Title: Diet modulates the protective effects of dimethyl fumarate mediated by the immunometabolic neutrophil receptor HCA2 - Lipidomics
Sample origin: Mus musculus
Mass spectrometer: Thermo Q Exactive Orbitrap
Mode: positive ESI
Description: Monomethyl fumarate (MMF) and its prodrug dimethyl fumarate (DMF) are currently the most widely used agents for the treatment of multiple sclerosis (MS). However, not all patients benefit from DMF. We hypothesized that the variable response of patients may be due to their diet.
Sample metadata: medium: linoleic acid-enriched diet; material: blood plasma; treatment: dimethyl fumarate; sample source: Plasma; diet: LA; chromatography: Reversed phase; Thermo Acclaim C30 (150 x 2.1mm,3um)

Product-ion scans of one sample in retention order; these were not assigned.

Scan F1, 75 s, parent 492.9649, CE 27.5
Tall [above 33% of base peak]	80.9481 / 89.8884 / 91.9496 / 133.0863 / 135.0032 / 191.0408
Medium [8-33%]	54.0176 / 61.0165 / 82.0077 / 86.9145 / 89.0602 / 201.9684

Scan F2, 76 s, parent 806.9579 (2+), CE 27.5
Tall [above 33% of base peak]	133.0864 / 481.2631 / 525.2903 / 569.3163 / 1190.6593 / 1191.1582 / 1331.7427 / 1375.7704 / 1419.7964
Medium [8-33%]	177.1128 / 349.1843 / 393.2109 / 437.2371 / 613.3434 / 1191.6471 / 1243.6898 / 1287.7158 / 1463.8250

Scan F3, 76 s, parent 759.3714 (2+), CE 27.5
Tall [above 33% of base peak]	133.0842 / 1480.8007 / 1481.8008
Medium [8-33%]	177.1127 / 1479.8035 / 1482.8027
Short [below 8%]	111.0425 / 113.0580 / 131.0685 / 155.0684 / 164.5331 / 164.6445 / 175.0946 / 199.0968 / 239.1493 / 283.1765 / 327.2026 / 760.8804

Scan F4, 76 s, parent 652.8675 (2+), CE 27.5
Tall [above 33% of base peak]	133.0864
Medium [8-33%]	95.0494 / 111.0445 / 177.1127 / 261.1315 / 305.1588 / 349.1841 / 393.2106 / 437.2369 / 481.2633 / 525.2910 / 979.5339 / 1023.5597 / 1067.5845 / 1083.5624 / 1111.6122 / 1127.5944 / 1155.6387

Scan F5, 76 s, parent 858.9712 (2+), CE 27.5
Tall [above 33% of base peak]	133.0864 / 453.2102 / 497.2377 / 541.2642 / 585.2894 / 629.3165 / 858.9706 / 1347.7195 / 1391.7452 / 1435.7684 / 1479.7987 / 1523.8242 / 1567.8479 / 1679.9169
Medium [8-33%]	177.1134 / 409.1851 / 1677.9180 / 1678.9471

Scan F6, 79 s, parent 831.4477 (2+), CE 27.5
Tall [above 33% of base peak]	831.4592
Short [below 8%]	1639.9264

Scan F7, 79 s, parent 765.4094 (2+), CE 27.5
Tall [above 33% of base peak]	765.4196
Short [below 8%]	1507.8470 / 1508.8612

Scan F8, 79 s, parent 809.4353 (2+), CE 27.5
Tall [above 33% of base peak]	809.4463
Short [below 8%]	1595.9000

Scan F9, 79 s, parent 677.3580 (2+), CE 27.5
Tall [above 33% of base peak]	677.3668
Short [below 8%]	1331.7440 / 1332.7532

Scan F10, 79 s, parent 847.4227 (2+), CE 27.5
Tall [above 33% of base peak]	1655.9078 / 1656.9041
Medium [8-33%]	847.4340 / 1657.8873
Short [below 8%]	183.9885 / 184.0999

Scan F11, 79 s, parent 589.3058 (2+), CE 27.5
Tall [above 33% of base peak]	589.3143
Short [below 8%]	87.0444 / 89.0600 / 133.0863 / 177.1131 / 1155.6373 / 1156.6379

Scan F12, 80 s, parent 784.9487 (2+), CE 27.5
Tall [above 33% of base peak]	133.0864 / 393.2107 / 437.2367 / 481.2639 / 525.2899 / 569.3157 / 1243.6890 / 1287.7197 / 1331.7439 / 1375.7750 / 1419.7931
Medium [8-33%]	177.1127 / 305.1584 / 349.1837 / 613.3442 / 1005.5444 / 1155.6343 / 1199.6683

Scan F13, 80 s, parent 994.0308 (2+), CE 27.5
Tall [above 33% of base peak]	994.0410 / 1948.1289 / 1949.1102
Short [below 8%]	216.4605 / 216.5720 / 1471.3160 / 1950.0967

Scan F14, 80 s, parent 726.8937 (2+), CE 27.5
Tall [above 33% of base peak]	133.0863 / 497.2379 / 1171.6128 / 1215.6376 / 1259.6660 / 1303.6908
Medium [8-33%]	177.1127 / 321.1314 / 365.1584 / 409.1842 / 453.2111 / 541.2642 / 585.2898 / 629.3169 / 889.4429 / 933.4726 / 1083.5593 / 1127.5846

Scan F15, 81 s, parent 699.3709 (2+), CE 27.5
Tall [above 33% of base peak]	699.3801
Short [below 8%]	133.0863 / 1375.7704 / 1376.7704

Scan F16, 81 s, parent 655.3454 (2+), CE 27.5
Tall [above 33% of base peak]	655.3538
Short [below 8%]	133.0864 / 177.1134 / 963.5349 / 964.0339 / 1287.7167 / 1288.7010

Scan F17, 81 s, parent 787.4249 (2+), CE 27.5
Tall [above 33% of base peak]	787.4329
Short [below 8%]	1551.8724

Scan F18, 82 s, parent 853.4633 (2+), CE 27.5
Tall [above 33% of base peak]	853.4725
Short [below 8%]	1683.9580

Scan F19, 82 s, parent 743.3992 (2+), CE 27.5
Tall [above 33% of base peak]	743.4066
Short [below 8%]	133.0871 / 1463.8263 / 1464.8267

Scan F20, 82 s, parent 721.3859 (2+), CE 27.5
Tall [above 33% of base peak]	721.3936
Short [below 8%]	133.0863 / 1419.7974

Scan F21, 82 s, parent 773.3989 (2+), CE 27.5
Tall [above 33% of base peak]	773.4070 / 1507.8496
Medium [8-33%]	1508.8525
Short [below 8%]	167.5392

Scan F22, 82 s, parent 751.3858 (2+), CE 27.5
Tall [above 33% of base peak]	751.3935 / 1463.8237
Medium [8-33%]	1464.8242
Short [below 8%]	133.0862 / 162.6471

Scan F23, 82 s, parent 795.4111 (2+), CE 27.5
Tall [above 33% of base peak]	795.4196 / 1551.8766
Medium [8-33%]	1552.8766
Short [below 8%]	172.4308

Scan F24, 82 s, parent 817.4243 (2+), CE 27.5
Tall [above 33% of base peak]	817.4338 / 1595.9033
Medium [8-33%]	1596.8983
Short [below 8%]	177.3233

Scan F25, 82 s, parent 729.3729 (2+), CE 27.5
Tall [above 33% of base peak]	729.3805 / 1419.7975
Medium [8-33%]	1420.7948
Short [below 8%]	133.0862 / 157.7552

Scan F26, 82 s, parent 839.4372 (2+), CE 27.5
Tall [above 33% of base peak]	839.4465 / 1639.9301
Medium [8-33%]	1640.9192
Short [below 8%]	182.2148

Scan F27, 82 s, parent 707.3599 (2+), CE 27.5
Tall [above 33% of base peak]	1375.7719
Medium [8-33%]	133.0865 / 707.3678 / 1376.7703
Short [below 8%]	152.8636 / 152.9750

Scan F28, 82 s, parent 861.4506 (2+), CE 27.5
Tall [above 33% of base peak]	861.4594 / 1683.9565
Medium [8-33%]	1684.9479
Short [below 8%]	187.1062 / 832.4636

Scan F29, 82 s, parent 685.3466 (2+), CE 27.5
Tall [above 33% of base peak]	1331.7451
Medium [8-33%]	133.0863 / 685.3545 / 1332.7474
Short [below 8%]	147.9715 / 148.0829 / 177.1134

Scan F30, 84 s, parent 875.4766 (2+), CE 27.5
Tall [above 33% of base peak]	875.4856
Short [below 8%]	1727.9891

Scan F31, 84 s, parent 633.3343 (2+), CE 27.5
Tall [above 33% of base peak]	633.3403
Medium [8-33%]	89.0600 / 133.0863
Short [below 8%]	91.9495 / 95.0494 / 99.0444 / 111.0445 / 113.0604 / 130.0871 / 131.0710 / 137.0604 / 155.0714 / 177.1125 / 195.1237 / 199.0975 / 287.1513 / 1243.6903 / 1244.6799

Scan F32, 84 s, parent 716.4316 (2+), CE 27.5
Tall [above 33% of base peak]	133.0864
Medium [8-33%]	111.0443 / 131.0706 / 177.1128 / 1392.7511 / 1393.7510
Short [below 8%]	99.0443 / 113.0602 / 137.0603 / 155.0707 / 175.0969 / 195.1238 / 199.0971 / 239.1490 / 243.1241 / 283.1753 / 287.1498 / 327.2032

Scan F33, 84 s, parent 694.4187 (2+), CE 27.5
Tall [above 33% of base peak]	133.0864
Medium [8-33%]	111.0445 / 113.0601 / 155.0707 / 177.1126 / 1348.7196 / 1349.7258
Short [below 8%]	131.0706 / 137.0604 / 175.0976 / 195.1229 / 221.1399 / 239.1493 / 243.1232 / 283.1766 / 287.1504 / 327.2013 / 331.1775

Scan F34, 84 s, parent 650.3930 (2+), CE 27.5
Tall [above 33% of base peak]	133.0864
Medium [8-33%]	113.0599 / 131.0708 / 155.0704 / 177.1127 / 239.1497 / 243.1236 / 1260.6479 / 1261.6646
Short [below 8%]	95.0495 / 111.0444 / 137.0606 / 175.0975 / 195.1239 / 199.0977 / 283.1751 / 287.1494 / 331.1771

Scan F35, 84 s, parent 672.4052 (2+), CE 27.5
Tall [above 33% of base peak]	133.0864
Medium [8-33%]	111.0445 / 131.0706 / 177.1127 / 1305.6948
Short [below 8%]	95.0495 / 113.0601 / 137.0601 / 155.0707 / 175.0976 / 195.1233 / 199.0975 / 239.1506 / 243.1243 / 283.1753 / 287.1506 / 327.2028 / 1304.7040

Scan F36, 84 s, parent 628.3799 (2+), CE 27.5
Tall [above 33% of base peak]	89.0600 / 133.0864
Medium [8-33%]	87.0443 / 91.9533 / 177.1125
Short [below 8%]	95.0496 / 111.0448 / 113.0603 / 131.0707 / 137.0600 / 155.0709 / 175.0968 / 195.1239 / 199.0975 / 243.1237 / 283.1751 / 1216.6298 / 1217.6115

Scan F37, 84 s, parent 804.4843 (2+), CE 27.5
Tall [above 33% of base peak]	133.0864 / 1568.8557 / 1569.8549
Medium [8-33%]	131.0709 / 177.1127 / 283.1765 / 1567.8621 / 1570.8420
Short [below 8%]	111.0445 / 113.0600 / 137.0598 / 155.0709 / 175.0965 / 239.1494 / 243.1237 / 327.2012 / 371.2282 / 463.2590

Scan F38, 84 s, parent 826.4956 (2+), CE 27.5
Tall [above 33% of base peak]	133.0864 / 177.1127 / 1612.8846 / 1613.8787
Medium [8-33%]	283.1764 / 1611.8850 / 1614.8636
Short [below 8%]	131.0710 / 137.0600 / 155.0705 / 175.0966 / 221.1390 / 239.1488 / 327.2022 / 371.2288 / 375.2032 / 419.2307 / 463.2554

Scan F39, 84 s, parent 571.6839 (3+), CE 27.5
Tall [above 33% of base peak]	133.0860 / 136.0753 / 155.0097 / 191.0397 / 249.3055 / 275.9073 / 396.9905 / 527.2131 / 723.7015 / 767.7225 / 825.4210 / 1682.4440
Medium [8-33%]	119.8552 / 133.4915 / 156.8075

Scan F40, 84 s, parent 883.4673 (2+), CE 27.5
Tall [above 33% of base peak]	883.4727 / 1727.9825
Medium [8-33%]	1728.9791
Short [below 8%]	191.9983

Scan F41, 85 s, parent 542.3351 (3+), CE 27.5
Tall [above 33% of base peak]	133.0861 / 337.0624 / 401.7015 / 419.2255 / 1014.7476
Medium [8-33%]	121.6419

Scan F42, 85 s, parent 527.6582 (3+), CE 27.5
Tall [above 33% of base peak]	291.0626 / 381.0277
Medium [8-33%]	114.9608 / 118.7847 / 154.5574 / 182.5557 / 192.0576 / 231.4518 / 258.9329 / 464.2989 / 577.2473 / 1023.5365

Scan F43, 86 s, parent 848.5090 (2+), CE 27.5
Tall [above 33% of base peak]	133.0864 / 177.1125 / 1656.9110 / 1657.9104
Medium [8-33%]	131.0705 / 1655.8993 / 1658.8971
Short [below 8%]	137.0603 / 155.0706 / 175.0970 / 195.1228 / 221.1393 / 239.1505 / 283.1764 / 287.1504 / 327.2030 / 371.2310 / 503.3128

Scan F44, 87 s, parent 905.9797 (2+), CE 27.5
Tall [above 33% of base peak]	905.9864 / 1772.0085 / 1773.0126
Medium [8-33%]	1774.0101
Short [below 8%]	133.0858 / 187.8027 / 196.8903 / 197.0029 / 304.6823 / 404.3628 / 580.8674 / 1075.7412

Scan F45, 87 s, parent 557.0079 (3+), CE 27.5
Tall [above 33% of base peak]	133.0860 / 138.3676 / 141.7498 / 150.6211 / 153.4431 / 180.5922 / 244.8721 / 270.0648 / 436.0222 / 464.5462 / 524.8449 / 671.5513 / 677.7724 / 955.3986 / 1135.7378

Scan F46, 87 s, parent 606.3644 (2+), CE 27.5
Tall [above 33% of base peak]	89.0600 / 133.0864
Medium [8-33%]	87.0444 / 91.9530 / 95.0495 / 111.0446 / 177.1130 / 243.1224 / 378.2479 / 1159.6818 / 1173.6119
Short [below 8%]	113.2657

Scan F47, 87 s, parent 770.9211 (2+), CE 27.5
Tall [above 33% of base peak]	133.0864 / 1259.6514 / 1303.6924 / 1347.7280
Medium [8-33%]	111.0448 / 177.1133 / 321.1326 / 365.1578 / 409.1840 / 453.2120 / 497.2383 / 541.2659 / 585.2916 / 629.3126 / 1171.5875 / 1215.6221 / 1304.6708 / 1391.7411

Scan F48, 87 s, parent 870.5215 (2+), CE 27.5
Tall [above 33% of base peak]	133.0864 / 1700.9359 / 1701.9249
Medium [8-33%]	131.0704 / 175.0967 / 177.1129 / 1699.9281 / 1702.9165
Short [below 8%]	137.0593 / 155.0702 / 221.1384 / 283.1740 / 331.1736 / 415.2563 / 446.1389 / 495.8275 / 506.4744 / 895.2971

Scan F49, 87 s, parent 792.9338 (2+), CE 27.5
Tall [above 33% of base peak]	133.0866 / 497.2365 / 585.2897 / 629.3171 / 1259.6731 / 1303.6892 / 1347.7332 / 1391.7471 / 1435.7751
Medium [8-33%]	177.1128 / 365.1582 / 409.1851 / 453.2122 / 541.2633 / 673.3422 / 933.4733 / 977.4973 / 1215.6456

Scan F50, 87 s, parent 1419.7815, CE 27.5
Tall [above 33% of base peak]	1419.7952
Short [below 8%]	255.1388 / 315.6676 / 345.7976 / 1024.7297 / 1317.6968

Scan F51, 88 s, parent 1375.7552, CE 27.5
Tall [above 33% of base peak]	1375.7695
Short [below 8%]	137.0756 / 152.8645 / 275.2133 / 349.2375 / 403.9620 / 538.8817 / 633.1388

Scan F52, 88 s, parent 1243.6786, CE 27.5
Tall [above 33% of base peak]	1243.6881
Medium [8-33%]	91.9498
Short [below 8%]	177.8185 / 230.8676 / 289.0110 / 659.8099 / 766.9319 / 873.9299 / 963.6790 / 1116.7726

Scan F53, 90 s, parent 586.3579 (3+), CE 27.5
Tall [above 33% of base peak]	133.0861 / 175.4668 / 214.6462 / 239.4950 / 324.9211 / 355.2773 / 359.2588 / 384.1447 / 569.2518 / 1356.5270

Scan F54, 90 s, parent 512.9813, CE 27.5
Tall [above 33% of base peak]	104.1073 / 184.0739
Medium [8-33%]	57.0181 / 91.9498 / 91.9549 / 185.0781 / 397.0593 / 428.3830 / 477.1894 / 480.1276
Short [below 8%]	74.0385 / 192.1862

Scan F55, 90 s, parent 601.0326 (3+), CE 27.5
Tall [above 33% of base peak]	133.0859 / 221.5919 / 223.1488 / 262.0257 / 318.5389 / 644.1685 / 901.9186 / 1260.4865 / 1315.2478 / 1792.9783
Medium [8-33%]	125.0268 / 125.3008 / 140.4658

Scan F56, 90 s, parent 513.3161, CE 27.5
Tall [above 33% of base peak]	91.9510 / 104.1073 / 184.0744
Medium [8-33%]	57.0182 / 66.0416 / 185.0778 / 190.0236 / 278.8642 / 477.1848

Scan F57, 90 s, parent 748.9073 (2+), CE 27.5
Tall [above 33% of base peak]	133.0864 / 1215.6129 / 1303.6577
Medium [8-33%]	111.0441 / 123.2883 / 131.0713 / 177.1120 / 321.1333 / 328.0523 / 365.1573 / 453.2120 / 459.2341 / 497.2366 / 541.2611 / 585.2872 / 615.7350 / 1171.5994 / 1259.6492

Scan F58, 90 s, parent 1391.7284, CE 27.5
Tall [above 33% of base peak]	1391.7434
Medium [8-33%]	1078.2595
Short [below 8%]	280.3275 / 412.9727

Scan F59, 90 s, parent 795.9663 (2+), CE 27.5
Tall [above 33% of base peak]	133.0865 / 1551.8719 / 1552.8789
Medium [8-33%]	177.1132 / 197.9694 / 287.1491 / 326.5651 / 369.7152 / 533.3505 / 682.4349 / 1452.8853 / 1553.8958
Short [below 8%]	111.7104 / 114.2766 / 121.6632 / 140.1221 / 142.1959

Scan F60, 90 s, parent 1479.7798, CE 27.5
Tall [above 33% of base peak]	1479.7965
Medium [8-33%]	104.8698 / 427.5079 / 511.0144 / 544.6273 / 599.8076 / 659.5703 / 995.7670 / 1171.9135 / 1438.9141
